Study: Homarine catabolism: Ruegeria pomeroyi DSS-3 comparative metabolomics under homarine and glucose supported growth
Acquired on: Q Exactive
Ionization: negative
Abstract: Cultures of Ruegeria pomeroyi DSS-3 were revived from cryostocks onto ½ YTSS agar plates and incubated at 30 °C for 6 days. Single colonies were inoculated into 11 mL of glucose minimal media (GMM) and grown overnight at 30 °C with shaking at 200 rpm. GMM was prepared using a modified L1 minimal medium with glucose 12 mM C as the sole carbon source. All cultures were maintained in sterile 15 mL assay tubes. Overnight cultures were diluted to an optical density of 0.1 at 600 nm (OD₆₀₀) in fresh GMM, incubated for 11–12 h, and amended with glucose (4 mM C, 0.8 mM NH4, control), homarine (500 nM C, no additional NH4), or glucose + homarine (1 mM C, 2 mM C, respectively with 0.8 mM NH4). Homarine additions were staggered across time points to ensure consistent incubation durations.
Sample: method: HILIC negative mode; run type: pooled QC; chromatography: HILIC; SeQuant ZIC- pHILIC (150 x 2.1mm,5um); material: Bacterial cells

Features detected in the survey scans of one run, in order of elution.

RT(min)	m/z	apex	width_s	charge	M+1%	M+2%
1.74	104.024	7.2e4	9	-	-	-
1.74	76.011	6.1e4	84	-	-	-
1.74	120.019	4.3e4	7	-	-	-
1.75	381.089	1.3e5	10	-	-	-
1.75	182.045	4.4e4	7	-	-	-
1.75	199.061	4.1e4	16	-	-	-
1.77	218.996	4.5e4	11	-	-	-
1.78	217.042	1.1e5	8	-	-	-
1.78	375.130	5.3e4	11	-	-	-
1.78	225.007	4.2e4	9	-	-	-
1.78	227.002	4.2e4	9	-	-	-
1.80	126.904	4.2e4	7	-	-	-
1.82	255.087	1.2e5	7	-	-	-
1.82	154.086	9.1e4	42	-	-	-
1.82	187.133	6.7e4	8	-	-	-
1.82	199.097	4.6e4	31	-	-	-
1.82	85.039	4.6e4	57	-	-	-
1.83	159.084	3.0e5	10	-	-	-
1.83	72.992	4.2e4	6	-	-	-
1.85	129.055	8.1e4	18	-	-	-
1.86	199.006	1.7e5	9	-	-	-
1.86	183.102	1.1e5	9	-	-	-
1.86	137.023	7.6e4	7	-	-	-
1.86	169.013	5.9e4	16	-	-	-
1.86	300.170	5.2e4	8	-	-	-
1.86	88.987	4.4e4	16	-	-	-
1.86	193.050	4.2e4	14	-	-	-
1.88	206.046	5.2e4	26	-	-	-
1.88	152.034	4.4e4	11	-	-	-
1.89	84.027	4.2e4	52	-	-	-
1.89	226.996	4.2e4	19	-	-	-
1.91	224.985	2.8e5	10	-	-	-
1.91	66.009	2.1e5	7	-	-	-
1.91	187.061	1.1e5	10	-	-	-
1.91	305.124	8.3e4	9	-	-	-
1.91	296.142	7.1e4	11	-	-	-
1.91	98.035	7.0e4	11	-	-	-
1.91	109.051	6.8e4	22	-	-	-
1.91	160.062	5.5e4	16	-	-	-
1.91	191.093	5.3e4	21	-	-	-
1.91	189.113	4.2e4	5	-	-	-
1.91	92.032	4.1e4	15	-	-	-
1.91	187.097	3.9e4	11	-	-	-
1.91	215.092	3.8e4	10	-	-	-
1.91	138.030	3.8e4	11	-	-	-
1.93	180.033	1.5e5	8	-	-	-
1.93	157.086	1.3e5	20	-	-	-
1.93	163.039	1.1e5	8	-	-	-
1.94	108.019	1.2e5	12	-	-	-
1.94	164.034	6.8e4	9	-	-	-
1.94	110.043	5.2e4	29	-	-	-
1.94	258.921	4.7e4	35	-	-	-
1.96	171.011	2.0e5	7	-	-	-
1.96	122.035	1.9e5	10	-	-	-
1.96	216.089	7.4e4	25	-	-	-
1.96	373.081	6.8e4	8	-	-	-
1.96	94.040	4.6e4	15	-	-	-
1.96	95.060	4.5e4	14	-	-	-
1.96	118.004	3.8e4	9	-	-	-
1.97	169.066	2.3e5	6	-	-	-
1.97	138.019	2.2e5	9	-	-	-
1.99	148.070	1.7e5	11	-	-	-
1.99	131.070	1.5e5	8	-	-	-
1.99	150.082	5.2e4	11	-	-	-
1.99	183.082	5.0e4	10	-	-	-
1.99	128.009	4.6e4	4	-	-	-
1.99	132.019	4.2e4	18	-	-	-
2.01	136.051	2.7e5	34	-	-	-
2.01	149.046	1.1e5	20	-	-	-
2.01	188.093	6.4e4	12	-	-	-
2.01	94.029	6.1e4	22	-	-	-
2.02	123.067	8.2e4	6	-	-	-
2.02	213.043	7.1e4	7	-	-	-
2.02	76.987	6.3e4	11	-	-	-
2.04	61.001	2.3e5	55	-	-	-
2.04	135.044	1.5e5	6	-	-	-
2.04	146.024	1.2e5	10	-	-	-
2.04	157.011	4.7e4	15	-	-	-
2.04	114.934	4.0e4	24	-	-	-
2.05	61.017	2.4e5	9	-	-	-
2.05	150.049	1.0e5	8	-	-	-
2.05	173.117	7.1e4	8	-	-	-
2.05	363.130	7.0e4	8	-	-	-
2.05	125.076	6.2e4	11	-	-	-
2.05	153.071	6.0e4	6	-	-	-
2.07	61.002	9.3e4	8	-	-	-
2.07	248.080	5.6e4	19	-	-	-
2.07	151.039	4.2e4	8	-	-	-
2.07	245.103	4.1e4	7	-	-	-
2.07	206.162	4.0e4	35	-	-	-
2.07	297.029	3.9e4	12	-	-	-
2.08	313.931	4.2e4	24	-	-	-
2.10	169.086	5.2e4	7	-	-	-
2.12	169.008	3.8e5	5	-	-	-
2.12	310.902	5.0e4	18	-	-	-
2.12	257.239	3.7e4	8	-	-	-
2.13	115.039	1.0e5	7	-	-	-
2.13	193.108	8.4e4	5	-	-	-
2.13	185.082	6.9e4	27	-	-	-
2.13	108.038	5.2e4	50	-	-	-
2.13	204.089	4.5e4	5	-	-	-
2.13	156.056	4.4e4	26	-	-	-
2.15	120.056	3.3e5	26	-	-	-
2.15	162.902	1.0e5	12	-	-	-
2.15	164.046	7.8e4	13	-	-	-
2.15	139.091	6.7e4	8	-	-	-
2.15	225.089	6.5e4	18	-	-	-
2.15	140.046	5.9e4	6	-	-	-
2.15	191.093	5.8e4	10	-	-	-
2.15	135.030	4.7e4	19	-	-	-
2.15	123.019	4.5e4	25	-	-	-
2.16	166.080	9.7e4	10	-	-	-
2.16	164.899	7.3e4	13	-	-	-
2.16	203.093	4.2e4	15	-	-	-
2.18	121.003	4.6e4	12	-	-	-
2.19	237.124	3.9e5	42	1	15	-
2.19	103.039	3.4e5	5	-	-	-
2.19	151.092	1.1e5	7	-	-	-
2.19	207.102	5.7e4	6	-	-	-
2.19	227.056	5.3e4	8	-	-	-
2.19	241.072	5.1e4	21	-	-	-
2.19	135.970	4.8e4	10	-	-	-
2.19	321.119	4.3e4	8	-	-	-
2.21	203.056	1.6e5	5	-	-	-
2.21	109.009	1.3e5	4	-	-	-
2.21	159.102	1.2e5	4	-	-	-
2.21	74.990	1.1e5	4	-	-	-
2.21	177.019	9.7e4	5	-	-	-
2.21	143.070	8.5e4	5	-	-	-
2.21	199.061	7.8e4	9	-	-	-
2.21	92.020	7.0e4	5	-	-	-
2.21	179.034	6.0e4	6	-	-	-
2.21	152.034	4.1e4	13	-	-	-
2.21	226.990	3.9e4	16	-	-	-
2.22	215.100	3.1e5	5	-	-	-
2.22	137.076	2.9e5	6	-	-	-
2.22	265.129	2.5e5	4	-	-	-
2.22	245.067	2.4e5	4	-	-	-
2.22	136.070	2.0e5	6	-	-	-
2.22	312.171	1.9e5	5	-	-	-
2.22	117.055	1.5e5	6	-	-	-
2.22	173.045	1.2e5	5	-	-	-
2.22	143.034	1.1e5	4	-	-	-
2.22	286.071	9.3e4	4	-	-	-
2.22	201.077	8.8e4	10	-	-	-
2.22	145.086	7.7e4	5	-	-	-
2.22	313.176	7.2e4	4	-	-	-
2.22	259.082	5.8e4	6	-	-	-
2.22	201.113	4.0e4	7	-	-	-
2.24	129.055	1.3e5	5	-	-	-
2.24	216.107	9.4e4	4	-	-	-
2.24	112.039	6.3e4	12	-	-	-
2.24	170.081	5.7e4	7	-	-	-
2.24	187.097	5.5e4	5	-	-	-
2.24	99.044	3.7e4	19	-	-	-
2.25	66.009	2.0e5	7	-	-	-
2.25	135.067	1.7e5	9	-	-	-
2.25	161.046	9.4e4	7	-	-	-
2.25	215.056	8.2e4	7	-	-	-
2.25	200.094	7.8e4	33	-	-	-
2.25	221.081	7.1e4	6	-	-	-
2.25	119.024	7.1e4	38	-	-	-
2.25	88.987	5.7e4	55	-	-	-
2.25	98.035	4.8e4	6	-	-	-
2.25	164.082	4.7e4	9	-	-	-
2.25	148.062	4.6e4	8	-	-	-
2.25	120.019	4.3e4	33	-	-	-
2.25	92.032	4.2e4	13	-	-	-
2.25	204.089	4.1e4	12	-	-	-
2.25	191.057	3.9e4	15	-	-	-
2.27	85.028	2.5e5	16	-	-	-
2.27	72.992	5.1e4	18	-	-	-
2.29	194.905	2.5e5	148	-	-	-
2.29	61.017	1.8e5	19	-	-	-
2.29	140.009	8.9e4	30	-	-	-
2.29	61.026	4.2e4	7	-	-	-
2.30	100.945	2.2e5	35	-	-	-
2.32	61.009	3.7e4	15	-	-	-
2.35	101.034	5.2e4	8	-	-	-
2.35	134.046	4.0e4	8	-	-	-
2.36	123.901	5.0e4	33	-	-	-
2.36	206.046	4.0e4	21	-	-	-
2.36	283.637	3.8e4	22	-	-	-
2.39	174.078	6.8e4	25	-	-	-
2.39	119.060	6.8e4	7	-	-	-
2.39	210.078	5.5e4	38	-	-	-
2.39	104.024	4.4e4	15	-	-	-
2.41	85.998	5.9e4	32	-	-	-
2.41	226.984	5.0e4	11	-	-	-
2.44	152.985	8.0e4	22	-	-	-
2.44	122.966	4.9e4	8	-	-	-
2.46	93.008	1.4e5	6	-	-	-
2.46	76.987	9.3e4	9	-	-	-
2.46	138.030	6.2e4	23	-	-	-
2.46	135.030	4.2e4	14	-	-	-
2.47	101.034	3.9e4	7	-	-	-
2.49	126.986	4.1e4	14	-	-	-
2.49	127.003	3.9e4	14	-	-	-
2.52	61.036	1.2e5	32	-	-	-
2.52	272.883	5.2e4	27	-	-	-
